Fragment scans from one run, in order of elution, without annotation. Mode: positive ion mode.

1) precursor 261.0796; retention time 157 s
135.0688 (28)  137.0477 (21)  182.0822 (43)  213.9859 (58)  215.0732 (21)  215.9843 (100)  216.9878 (22)  219.1008 (39)  220.1013 (26)  246.1570 (21)

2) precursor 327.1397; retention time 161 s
116.0696 (17)  121.0646 (100)  122.0678 (20)  147.0869 (16)  159.0816 (12)  184.9571 (19)  186.9555 (18)  221.0558 (12)  325.1587 (28)  325.2119 (12)

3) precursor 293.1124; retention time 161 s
148.9600 (22)  164.0593 (21)  168.0728 (22)  170.0648 (21)  173.0936 (27)  211.1425 (35)  213.1503 (22)  248.1263 (23)  273.2148 (35)  291.1553 (100)

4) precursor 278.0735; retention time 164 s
195.0941 (21)  196.0987 (31)  242.0668 (22)  244.1694 (16)  255.2405 (16)  261.9923 (100)  262.1118 (16)  275.0164 (18)  276.0199 (77)  276.1606 (20)

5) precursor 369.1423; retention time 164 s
121.0660 (83)  147.0840 (27)  147.1111 (23)  212.9859 (20)  218.1396 (21)  233.1537 (24)  290.1570 (27)  326.1728 (19)  341.2214 (100)  354.0660 (24)

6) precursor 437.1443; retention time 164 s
98.9744 (77)  145.0253 (67)  173.0806 (72)  193.0565 (70)  211.1421 (100)  225.1548 (69)  245.1261 (75)  359.1417 (75)  420.0487 (74)  435.2268 (97)

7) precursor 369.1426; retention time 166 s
121.0652 (100)  147.0830 (18)  148.0887 (32)  218.1432 (16)  231.1499 (23)  291.1559 (25)  293.1686 (30)  294.1701 (20)  341.2224 (62)  342.2251 (43)

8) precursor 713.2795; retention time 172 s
150.0883 (16)  184.9611 (20)  218.1411 (18)  219.1501 (40)  285.1260 (16)  341.2215 (79)  342.2249 (18)  357.2175 (100)  358.2200 (19)  387.1733 (16)

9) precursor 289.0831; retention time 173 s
135.0690 (100)  164.0921 (46)  215.9817 (79)  217.0952 (60)  233.1579 (55)  243.9763 (78)  273.0037 (54)  287.1315 (69)  287.1793 (64)  287.2110 (96)

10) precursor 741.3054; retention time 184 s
186.9601 (5)  232.1571 (12)  233.1650 (61)  234.1682 (15)  353.2237 (5)  371.2326 (100)  372.2357 (24)  373.2386 (5)  377.2307 (3)  488.2932 (4)

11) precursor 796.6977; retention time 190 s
184.9606 (100)  186.9590 (52)  205.0814 (14)  213.9876 (34)  215.9850 (17)  289.9930 (12)  419.2420 (14)  465.1134 (16)  467.1142 (19)  768.4976 (12)

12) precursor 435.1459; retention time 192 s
105.0715 (37)  157.1024 (63)  167.1039 (37)  273.1631 (41)  309.1259 (40)  354.1994 (48)  395.1546 (37)  415.2552 (42)  432.1483 (39)  433.2234 (100)

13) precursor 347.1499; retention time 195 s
105.0696 (10)  109.1020 (8)  159.1163 (9)  161.1357 (8)  163.0786 (10)  192.1452 (9)  257.1276 (8)  299.1369 (10)  317.1787 (13)  345.2411 (100)

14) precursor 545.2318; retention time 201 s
137.0429 (65)  184.9596 (56)  233.1487 (58)  305.1489 (55)  413.2647 (50)  429.2589 (65)  432.1695 (55)  527.3335 (51)  543.1721 (50)  543.3245 (100)

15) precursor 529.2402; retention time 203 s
105.0731 (31)  163.1150 (32)  184.9658 (44)  186.9570 (78)  271.1737 (29)  291.1780 (32)  509.1751 (32)  526.1612 (54)  527.1712 (86)  527.3364 (100)

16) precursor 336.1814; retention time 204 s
133.1046 (38)  184.9588 (81)  186.9585 (66)  195.0856 (33)  256.1057 (37)  258.2790 (33)  288.2674 (73)  334.2355 (100)  334.2766 (51)  336.1770 (40)

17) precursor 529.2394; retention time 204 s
171.1148 (31)  186.9578 (100)  275.1212 (34)  429.2518 (38)  511.3408 (45)  526.2778 (63)  526.3439 (33)  527.1745 (50)  527.2911 (54)  527.3384 (46)

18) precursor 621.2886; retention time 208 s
160.0755 (52)  184.9630 (57)  196.0419 (100)  224.0784 (61)  225.9885 (56)  227.9788 (60)  291.9953 (76)  336.0924 (56)  619.1384 (63)  619.1523 (57)

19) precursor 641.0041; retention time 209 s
159.0766 (32)  182.0263 (30)  184.9592 (64)  186.9600 (39)  213.9843 (38)  215.9827 (36)  380.0654 (42)  452.1263 (100)  453.1235 (45)  454.1311 (66)

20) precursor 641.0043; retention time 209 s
186.9594 (31)  208.0059 (34)  213.9862 (49)  380.0606 (36)  400.0574 (37)  452.1255 (100)  453.1291 (53)  454.1246 (41)  456.9618 (32)  639.3572 (43)

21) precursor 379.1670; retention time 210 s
97.0703 (31)  99.0427 (44)  131.0883 (36)  145.1014 (38)  181.1067 (49)  197.0529 (34)  275.1963 (34)  315.1959 (33)  343.2283 (32)  377.2333 (100)

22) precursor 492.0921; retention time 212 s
147.0781 (19)  161.1352 (19)  184.9586 (25)  229.9980 (39)  444.1540 (39)  445.1558 (32)  446.1467 (53)  489.3145 (22)  490.1928 (100)  490.3029 (20)

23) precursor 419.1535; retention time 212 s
137.0804 (33)  191.1038 (31)  206.1729 (32)  219.0986 (31)  245.1496 (38)  287.1007 (34)  337.6811 (32)  370.1520 (34)  417.2206 (100)  417.2537 (65)

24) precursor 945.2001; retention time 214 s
159.1193 (37)  341.1126 (57)  419.2427 (48)  439.1855 (39)  557.2213 (100)  583.2319 (85)  584.2322 (73)  729.3000 (60)  755.3032 (54)  756.2990 (53)

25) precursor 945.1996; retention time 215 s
184.9646 (56)  368.1529 (39)  385.1520 (42)  416.1956 (40)  441.1940 (40)  525.1866 (43)  549.3452 (46)  557.2202 (100)  729.2985 (78)  755.3101 (63)

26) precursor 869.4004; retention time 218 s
226.0875 (74)  338.2766 (100)  339.2693 (85)  381.2879 (100)  403.2382 (79)  461.2415 (91)  467.2269 (77)  485.3181 (91)  491.2896 (90)  532.1688 (77)

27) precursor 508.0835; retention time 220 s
136.0542 (9)  200.9721 (8)  214.9672 (9)  414.1489 (10)  429.2570 (10)  460.1835 (100)  461.1867 (30)  462.1816 (71)  463.1844 (34)  506.1911 (63)

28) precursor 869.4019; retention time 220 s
133.0679 (73)  184.1129 (76)  186.9617 (77)  201.1466 (77)  393.2310 (72)  403.2477 (100)  491.1096 (72)  502.7168 (72)  508.7672 (92)  865.5284 (72)

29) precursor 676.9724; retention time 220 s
145.1051 (17)  184.9598 (17)  338.2669 (23)  380.0669 (16)  400.0547 (18)  452.1276 (100)  453.1363 (34)  454.1228 (41)  455.1365 (23)  641.1324 (26)

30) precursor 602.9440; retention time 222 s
184.9685 (30)  338.2704 (32)  521.1377 (43)  522.1471 (29)  523.1425 (44)  524.1384 (27)  600.3484 (43)  601.0627 (100)  601.3594 (39)  601.4264 (30)

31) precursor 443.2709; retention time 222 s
158.0866 (24)  158.9986 (23)  213.9822 (25)  241.1250 (25)  284.2350 (100)  285.2446 (32)  302.2491 (32)  425.3516 (45)  433.2624 (26)  441.2830 (37)

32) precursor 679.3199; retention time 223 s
181.1197 (35)  184.9586 (60)  186.9544 (36)  338.2650 (100)  403.2410 (44)  452.1213 (42)  454.1133 (33)  650.0193 (33)  677.1418 (44)  677.3837 (37)

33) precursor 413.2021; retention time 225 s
147.1199 (75)  157.1124 (52)  182.1230 (56)  184.9625 (100)  265.1032 (62)  269.1882 (55)  345.2386 (62)  371.2591 (56)  396.2484 (94)  411.3295 (54)

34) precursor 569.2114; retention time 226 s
105.0715 (100)  147.0860 (72)  184.9600 (70)  186.9604 (87)  341.2224 (86)  423.8086 (61)  483.2874 (74)  516.3350 (63)  566.2735 (81)  569.2048 (95)

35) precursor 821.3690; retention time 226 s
148.1135 (100)  186.9614 (62)  338.2577 (84)  405.2549 (86)  407.2799 (72)  437.2614 (73)  439.3142 (64)  485.7160 (65)  775.2723 (67)  818.4672 (76)

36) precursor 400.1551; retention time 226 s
173.0971 (55)  186.9560 (54)  257.1575 (66)  278.1801 (51)  288.0419 (75)  293.1471 (52)  369.0843 (56)  381.2380 (68)  382.2422 (60)  397.2489 (100)

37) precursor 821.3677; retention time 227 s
164.0452 (67)  177.0215 (73)  241.1263 (75)  250.9723 (75)  367.1712 (67)  437.2474 (67)  445.2229 (68)  632.3436 (73)  637.4385 (100)  638.4305 (71)

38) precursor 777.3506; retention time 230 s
241.2485 (58)  377.2179 (53)  378.1731 (51)  397.2536 (67)  400.3174 (64)  404.2208 (59)  437.1855 (49)  723.4746 (56)  762.5079 (70)  775.4937 (100)

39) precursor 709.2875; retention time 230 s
163.1708 (52)  298.1287 (50)  310.1354 (52)  359.2255 (50)  403.2411 (100)  501.1644 (51)  522.3344 (54)  706.2654 (59)  706.3814 (67)  707.4125 (62)

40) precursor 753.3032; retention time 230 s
298.2696 (93)  311.1617 (62)  338.2650 (100)  376.2175 (86)  401.2177 (73)  432.2232 (61)  437.1930 (69)  441.3250 (71)  750.5106 (94)  751.4984 (66)

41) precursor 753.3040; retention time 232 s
125.0616 (23)  291.9904 (31)  338.2650 (25)  389.2793 (26)  403.2489 (31)  412.7115 (25)  437.1942 (100)  721.3265 (23)  750.4411 (27)  751.4412 (41)

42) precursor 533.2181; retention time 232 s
186.9618 (28)  214.9099 (31)  215.1463 (29)  288.1437 (27)  299.1954 (35)  301.1192 (27)  530.2783 (29)  530.3533 (64)  531.2707 (75)  531.3610 (100)

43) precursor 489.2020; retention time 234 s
107.0485 (67)  121.0617 (55)  223.0695 (57)  274.1840 (71)  330.3013 (66)  331.1639 (62)  410.2935 (60)  474.3595 (68)  487.1920 (86)  487.3233 (100)

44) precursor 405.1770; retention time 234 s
119.0926 (9)  146.0069 (10)  158.1143 (9)  201.0873 (10)  296.1224 (8)  327.1131 (8)  347.0367 (9)  361.7053 (8)  379.2036 (9)  403.2447 (100)

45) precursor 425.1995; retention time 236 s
105.0689 (24)  162.1382 (22)  172.0533 (21)  173.0798 (22)  215.0896 (100)  319.1899 (24)  325.1606 (37)  326.1664 (26)  355.7431 (22)  388.2433 (31)

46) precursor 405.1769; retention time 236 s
121.0633 (10)  149.0959 (10)  183.1099 (12)  215.1462 (11)  226.1053 (10)  235.0185 (10)  259.1850 (10)  355.6606 (11)  359.2233 (10)  403.2456 (100)

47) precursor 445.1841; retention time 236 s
125.0971 (56)  165.0652 (54)  187.1516 (53)  289.2628 (51)  365.9757 (57)  379.2155 (74)  442.3541 (100)  443.2636 (53)  443.2999 (65)  443.3589 (76)

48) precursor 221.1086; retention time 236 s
107.0032 (46)  133.0670 (53)  133.1037 (71)  155.0888 (46)  159.1182 (54)  161.1321 (100)  179.1436 (74)  194.1002 (54)  201.1692 (73)  219.1724 (50)

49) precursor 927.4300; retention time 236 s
177.0907 (59)  184.9595 (94)  186.9593 (100)  215.9950 (63)  437.1921 (90)  516.3222 (58)  537.2484 (60)  632.7553 (59)  923.5489 (72)  925.5212 (60)

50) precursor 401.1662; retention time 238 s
109.0987 (84)  186.9610 (92)  276.1319 (52)  284.1821 (50)  318.2171 (100)  351.2186 (57)  378.2557 (53)  380.2360 (54)  384.3095 (69)  399.2147 (73)

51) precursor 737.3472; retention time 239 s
324.1122 (73)  391.2732 (74)  403.2460 (74)  420.2292 (74)  546.2118 (77)  734.3056 (75)  734.4506 (84)  735.1396 (91)  735.3598 (88)  735.4506 (100)

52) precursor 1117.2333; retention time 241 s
135.1190 (73)  234.1107 (74)  266.0509 (74)  368.9135 (100)  457.3697 (74)  609.3973 (90)  695.3458 (81)  698.4453 (76)  741.4329 (73)  927.3889 (77)

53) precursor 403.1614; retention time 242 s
135.0797 (29)  324.2934 (32)  328.2829 (43)  329.9164 (21)  332.6654 (22)  386.2722 (27)  386.8182 (22)  399.2114 (27)  400.2236 (26)  401.1943 (100)

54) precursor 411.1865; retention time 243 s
133.0666 (100)  163.0875 (60)  237.1224 (61)  243.0932 (65)  252.1209 (62)  270.1446 (63)  365.1605 (61)  370.1887 (74)  371.1873 (64)  409.3095 (96)

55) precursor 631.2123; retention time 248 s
186.9567 (61)  374.1659 (55)  486.3748 (58)  522.6839 (59)  523.2328 (80)  613.3331 (55)  629.2212 (55)  629.3171 (61)  629.3723 (62)  629.4051 (100)

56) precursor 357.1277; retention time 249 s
104.0828 (65)  186.9606 (57)  192.0859 (54)  215.9778 (55)  224.9597 (56)  241.2325 (52)  287.3259 (53)  296.2574 (70)  355.1887 (54)  355.2384 (100)

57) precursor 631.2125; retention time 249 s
93.0762 (58)  161.0948 (52)  311.2471 (53)  400.2540 (52)  417.2134 (91)  450.3609 (88)  523.2521 (78)  532.2737 (100)  538.2406 (58)  629.1648 (57)

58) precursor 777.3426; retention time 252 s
309.1830 (9)  419.2252 (11)  606.2252 (9)  723.4650 (10)  739.4583 (11)  759.5064 (11)  760.4998 (10)  775.4975 (100)  775.7140 (10)  777.3400 (11)

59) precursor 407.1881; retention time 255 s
159.0156 (30)  185.0747 (32)  291.1556 (32)  300.0906 (36)  316.2103 (34)  348.3764 (38)  374.7415 (30)  387.7300 (32)  390.1946 (37)  405.2582 (100)

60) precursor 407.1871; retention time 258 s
111.1210 (17)  167.0749 (15)  197.0997 (15)  216.9679 (20)  225.0020 (15)  298.1462 (16)  342.1241 (20)  384.1570 (21)  388.3024 (16)  405.2628 (100)

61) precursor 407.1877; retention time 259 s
184.9599 (13)  185.1319 (12)  254.0813 (12)  258.1640 (14)  268.9372 (13)  309.0893 (12)  358.1498 (13)  404.2467 (13)  405.2612 (100)  405.6520 (15)

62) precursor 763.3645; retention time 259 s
136.0658 (36)  186.9667 (30)  270.1035 (32)  411.2300 (37)  426.1814 (37)  474.3175 (33)  522.6101 (32)  745.5246 (43)  746.5151 (40)  761.5142 (100)

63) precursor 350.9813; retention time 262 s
118.0753 (10)  129.0719 (12)  147.1172 (11)  197.1414 (11)  270.2534 (11)  271.1353 (32)  277.1172 (12)  295.1504 (10)  312.1046 (11)  349.1991 (100)

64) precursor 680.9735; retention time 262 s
271.1336 (4)  349.2025 (5)  351.0574 (100)  352.0604 (21)  353.0554 (87)  354.0565 (20)  369.0668 (17)  370.0664 (5)  371.0656 (26)  516.6032 (4)

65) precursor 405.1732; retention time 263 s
105.0719 (71)  112.0626 (44)  147.1191 (71)  183.0659 (50)  196.8957 (67)  199.1526 (75)  397.0556 (100)  403.2034 (59)  403.2491 (49)  405.1753 (44)

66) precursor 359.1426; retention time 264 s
132.0950 (38)  147.1162 (42)  181.0757 (37)  201.1000 (38)  211.1645 (54)  249.1485 (37)  269.1316 (40)  289.0583 (37)  357.2067 (100)  357.2880 (45)

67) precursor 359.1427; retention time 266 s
151.0764 (39)  161.1219 (38)  192.1129 (39)  193.1071 (38)  198.1447 (38)  238.7653 (45)  301.1895 (50)  317.6681 (39)  357.1123 (66)  357.2006 (100)

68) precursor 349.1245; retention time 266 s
94.0787 (13)  128.0641 (14)  153.0296 (13)  203.1394 (14)  214.9984 (13)  298.0722 (13)  329.0745 (24)  330.0745 (47)  331.0748 (100)  332.0762 (40)

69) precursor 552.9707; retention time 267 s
522.0847 (100)  522.5859 (32)  523.0834 (67)  524.0911 (40)  530.0885 (29)  531.0914 (74)  531.5905 (35)  532.0900 (65)  532.5895 (37)  533.5899 (41)

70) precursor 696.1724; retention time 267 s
121.1036 (34)  243.9780 (33)  359.2262 (31)  367.0219 (41)  369.0312 (35)  437.1887 (30)  677.1113 (100)  678.1135 (61)  678.6177 (69)  679.6114 (40)

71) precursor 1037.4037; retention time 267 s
237.0407 (81)  299.1214 (73)  348.4232 (91)  389.2305 (73)  445.3274 (75)  513.4220 (100)  612.2596 (83)  630.3088 (75)  707.7454 (75)  841.9165 (78)

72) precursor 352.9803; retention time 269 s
109.8759 (26)  111.0471 (25)  145.1029 (23)  261.0257 (25)  261.1479 (23)  315.1914 (33)  316.3047 (24)  335.1787 (23)  342.6898 (23)  351.0580 (100)

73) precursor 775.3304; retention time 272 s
144.0215 (82)  229.0457 (82)  365.2477 (81)  391.0939 (74)  550.1745 (78)  565.7050 (77)  619.4193 (86)  758.5428 (76)  773.4711 (100)  775.3370 (80)

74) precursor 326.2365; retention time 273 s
129.0730 (52)  133.1033 (100)  163.0807 (52)  179.1476 (58)  265.1701 (55)  268.0000 (63)  277.1760 (78)  298.9290 (59)  308.2836 (66)  309.2801 (53)

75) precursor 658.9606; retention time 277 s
175.0752 (19)  222.0212 (31)  258.1524 (24)  424.0961 (84)  425.0956 (36)  555.1071 (20)  597.4045 (20)  623.1235 (100)  624.1229 (27)  625.1271 (23)

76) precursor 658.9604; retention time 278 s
222.0193 (19)  258.1478 (11)  380.1039 (10)  424.0945 (100)  425.0981 (18)  426.0940 (47)  427.0946 (10)  623.1253 (58)  624.1324 (25)  625.1240 (27)

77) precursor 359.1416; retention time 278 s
121.0980 (64)  264.1966 (94)  272.1017 (63)  283.1480 (63)  312.0604 (100)  312.2138 (65)  318.1631 (66)  345.1045 (64)  357.2135 (85)  357.2570 (92)

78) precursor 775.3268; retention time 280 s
125.0940 (31)  161.0622 (24)  405.2746 (22)  620.4119 (30)  757.4926 (24)  771.4353 (26)  771.5022 (23)  772.3615 (22)  773.3627 (25)  773.4776 (100)

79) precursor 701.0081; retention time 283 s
360.0838 (29)  563.1434 (72)  564.1563 (29)  607.1413 (71)  609.1353 (47)  665.1860 (100)  666.1893 (46)  668.4907 (28)  681.4741 (33)  683.4690 (33)

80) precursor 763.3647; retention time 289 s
403.2225 (7)  409.2169 (8)  525.3244 (7)  625.3945 (7)  743.5104 (11)  745.5008 (8)  759.4971 (14)  760.5065 (15)  761.5146 (100)  761.6164 (10)

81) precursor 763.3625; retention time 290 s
145.1038 (5)  180.0660 (5)  239.1271 (5)  391.2969 (5)  409.2238 (5)  416.2818 (7)  650.2218 (5)  759.4968 (10)  761.3964 (6)  761.5143 (100)

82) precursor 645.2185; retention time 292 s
197.1393 (51)  211.1226 (51)  347.1899 (55)  381.3241 (66)  431.2309 (100)  472.6640 (52)  528.8159 (55)  546.2922 (69)  547.2958 (89)  548.3070 (62)

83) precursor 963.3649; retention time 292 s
190.1832 (100)  203.1014 (70)  231.1406 (67)  261.1689 (67)  290.1948 (67)  497.7744 (73)  621.2089 (84)  846.8377 (73)  879.4826 (71)  887.8292 (78)

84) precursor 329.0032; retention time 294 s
113.0230 (70)  122.1061 (82)  153.0972 (54)  163.0689 (81)  185.1329 (80)  231.1376 (81)  232.1412 (51)  312.2838 (94)  313.0693 (57)  327.2009 (100)

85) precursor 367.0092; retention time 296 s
184.9611 (100)  186.9583 (100)  187.9619 (14)  255.0352 (27)  257.0366 (17)  291.1993 (8)  320.0981 (10)  329.0776 (12)  349.0800 (20)  351.0739 (12)

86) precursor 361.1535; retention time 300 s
136.0593 (32)  207.0916 (32)  234.9031 (32)  260.1413 (32)  263.2478 (32)  285.1753 (40)  297.2000 (32)  302.7419 (34)  358.2451 (46)  359.2189 (100)

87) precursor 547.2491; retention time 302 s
184.9619 (23)  245.1006 (23)  246.1235 (22)  372.2206 (22)  420.2741 (69)  421.2742 (40)  544.1713 (24)  544.2302 (23)  545.3171 (25)  545.3732 (100)

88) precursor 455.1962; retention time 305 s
137.0618 (40)  171.0258 (94)  209.1164 (80)  249.1113 (44)  267.1565 (55)  283.1627 (57)  313.1641 (100)  339.1808 (41)  437.2841 (49)  438.2865 (64)

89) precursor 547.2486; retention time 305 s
219.1703 (8)  244.1323 (9)  294.2086 (9)  338.1261 (7)  370.2276 (8)  420.2729 (100)  421.2734 (20)  422.2787 (13)  507.7083 (7)  544.4337 (9)

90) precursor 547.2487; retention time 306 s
205.0781 (7)  330.2325 (11)  357.1771 (7)  402.2659 (8)  420.2719 (100)  421.2709 (24)  449.7064 (8)  528.3251 (9)  529.3566 (8)  545.3441 (21)

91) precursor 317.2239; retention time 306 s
105.0691 (94)  107.0895 (35)  123.1197 (40)  131.0443 (31)  165.0937 (30)  189.1399 (26)  200.1045 (28)  217.1570 (30)  219.1380 (26)  315.2237 (100)

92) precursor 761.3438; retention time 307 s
338.3097 (14)  391.1696 (17)  409.2209 (18)  455.2819 (12)  508.2699 (12)  743.4194 (12)  743.5060 (14)  757.4713 (12)  758.4796 (16)  759.4948 (100)

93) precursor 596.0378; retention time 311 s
157.1007 (17)  182.0516 (66)  248.1000 (33)  430.1900 (36)  431.1903 (15)  510.1191 (34)  512.1146 (25)  533.3758 (16)  576.1676 (20)  594.1741 (100)

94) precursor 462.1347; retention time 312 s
168.0939 (62)  175.1110 (58)  177.0704 (58)  203.0545 (60)  242.9784 (63)  301.1284 (60)  355.1085 (61)  360.1663 (60)  389.2213 (80)  459.3460 (100)

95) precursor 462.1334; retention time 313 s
119.0882 (39)  121.1045 (26)  271.1663 (24)  397.2822 (24)  442.3651 (26)  444.2802 (27)  459.2365 (24)  459.3567 (39)  460.2290 (28)  460.3413 (100)

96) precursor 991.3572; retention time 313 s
159.0799 (87)  339.1377 (76)  343.1992 (75)  359.2155 (79)  462.2361 (100)  489.2194 (97)  539.3044 (88)  546.1796 (82)  635.3863 (85)  988.2029 (82)

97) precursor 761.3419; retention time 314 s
185.1387 (38)  270.0566 (36)  360.0872 (42)  409.2173 (57)  462.2443 (57)  464.2285 (43)  709.8480 (36)  744.5034 (44)  758.5022 (41)  759.4977 (100)

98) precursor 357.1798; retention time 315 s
135.0822 (64)  238.0962 (58)  243.2046 (59)  259.0590 (65)  305.1304 (56)  311.1622 (100)  320.2585 (56)  330.1808 (57)  344.6867 (57)  355.2064 (56)

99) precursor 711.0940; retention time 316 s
249.1529 (6)  283.1302 (6)  398.2057 (6)  523.2487 (7)  610.1868 (14)  612.1873 (11)  707.1950 (7)  709.2563 (100)  709.3678 (7)  709.4522 (8)

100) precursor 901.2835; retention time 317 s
462.2376 (100)  463.2422 (22)  464.2356 (25)  465.2384 (6)

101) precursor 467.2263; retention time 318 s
145.1049 (7)  160.1182 (8)  215.1507 (7)  226.0741 (7)  282.2819 (7)  325.2368 (7)  343.1921 (7)  405.2708 (7)  464.2342 (100)  465.2361 (75)

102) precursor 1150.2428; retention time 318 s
228.0621 (5)  341.1565 (5)  376.2029 (5)  499.3598 (5)  560.8994 (5)  631.8827 (5)  709.2550 (77)  710.2577 (32)  711.2543 (100)  712.2589 (37)

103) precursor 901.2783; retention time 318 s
407.2522 (4)  445.1323 (5)  462.2358 (100)  463.2428 (37)  464.2353 (64)  465.2390 (13)  465.7019 (4)  469.3636 (5)  559.5193 (4)  711.2700 (5)

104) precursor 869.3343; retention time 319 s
445.2444 (5)  462.2383 (4)  657.3806 (28)  658.3889 (8)  659.3911 (9)  781.4348 (7)  784.4772 (5)  785.4608 (6)  867.5173 (100)  869.3323 (5)

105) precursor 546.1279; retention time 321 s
96.0477 (66)  141.0964 (54)  151.1107 (50)  231.0986 (50)  306.2440 (51)  353.0610 (49)  418.2525 (100)  448.2280 (52)  507.5490 (59)  531.3095 (50)

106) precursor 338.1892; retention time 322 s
121.0674 (53)  158.0627 (50)  175.1106 (54)  249.1877 (50)  252.1271 (53)  258.2832 (49)  277.1840 (100)  296.1187 (48)  322.2532 (47)  336.2441 (57)

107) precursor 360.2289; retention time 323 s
184.9551 (23)  200.2265 (16)  264.2750 (20)  265.2550 (17)  282.2780 (47)  300.2841 (21)  324.2915 (46)  325.2984 (19)  342.2989 (100)  343.3029 (19)

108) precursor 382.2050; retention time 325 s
133.1101 (92)  139.0900 (83)  185.1285 (100)  292.0107 (75)  298.1809 (79)  299.6776 (86)  331.2260 (83)  331.8202 (86)  339.2672 (97)  365.2613 (97)

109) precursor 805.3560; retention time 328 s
252.1443 (50)  298.1778 (54)  391.2813 (53)  393.2389 (49)  437.2527 (58)  504.2837 (70)  787.5333 (94)  801.4464 (58)  803.4645 (51)  803.5290 (100)

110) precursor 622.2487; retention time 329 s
103.0576 (21)  166.0868 (29)  270.0640 (23)  391.2460 (28)  423.2678 (39)  424.2733 (27)  476.3393 (100)  477.3377 (43)  619.3677 (24)  619.9831 (23)

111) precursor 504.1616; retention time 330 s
100.1252 (79)  179.1450 (72)  215.0810 (74)  325.6713 (78)  328.1183 (100)  371.1719 (75)  383.2104 (88)  395.7456 (91)  439.7430 (72)  502.3431 (90)

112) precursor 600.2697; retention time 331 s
144.1021 (16)  165.1635 (14)  183.1719 (12)  184.9614 (12)  293.2476 (19)  418.3565 (11)  436.3427 (100)  437.3435 (56)  438.3483 (14)  582.4003 (25)

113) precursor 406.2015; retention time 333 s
121.1002 (8)  191.1029 (10)  208.0975 (8)  220.0977 (12)  221.0904 (10)  262.2526 (8)  376.2854 (45)  377.2844 (9)  388.2834 (100)  389.2884 (24)

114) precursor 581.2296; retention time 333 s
148.0712 (72)  151.1111 (100)  189.0918 (71)  196.2037 (69)  197.0939 (69)  273.1929 (71)  326.2686 (77)  339.2343 (88)  507.2588 (96)  565.3446 (87)

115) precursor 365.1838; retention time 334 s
262.1472 (47)  284.1685 (48)  319.2653 (48)  324.1587 (48)  331.2698 (52)  344.6917 (52)  347.2578 (100)  350.2763 (56)  363.2158 (78)  363.2479 (84)

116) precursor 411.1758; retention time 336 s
121.1020 (29)  136.0653 (31)  149.0222 (32)  156.0404 (100)  169.0486 (32)  183.0653 (31)  231.1449 (32)  240.1332 (68)  255.1204 (29)  281.1416 (41)

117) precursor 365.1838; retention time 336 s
143.0967 (55)  151.0428 (49)  165.0936 (89)  194.1317 (67)  263.1970 (72)  265.1815 (50)  286.3085 (64)  347.2597 (100)  351.2997 (56)  363.2080 (70)

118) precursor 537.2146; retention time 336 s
163.1146 (65)  277.0221 (64)  306.2556 (72)  460.3772 (70)  515.2764 (67)  518.2906 (78)  524.7892 (65)  534.2037 (80)  535.3299 (83)  535.3427 (100)

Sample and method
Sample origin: Cyanobacteria
Instrument: maXis
Preparation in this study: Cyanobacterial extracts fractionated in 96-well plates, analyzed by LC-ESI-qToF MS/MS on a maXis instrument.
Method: LC-ESI-qToF MS/MS, maXis
Dataset: Cyanobacteria
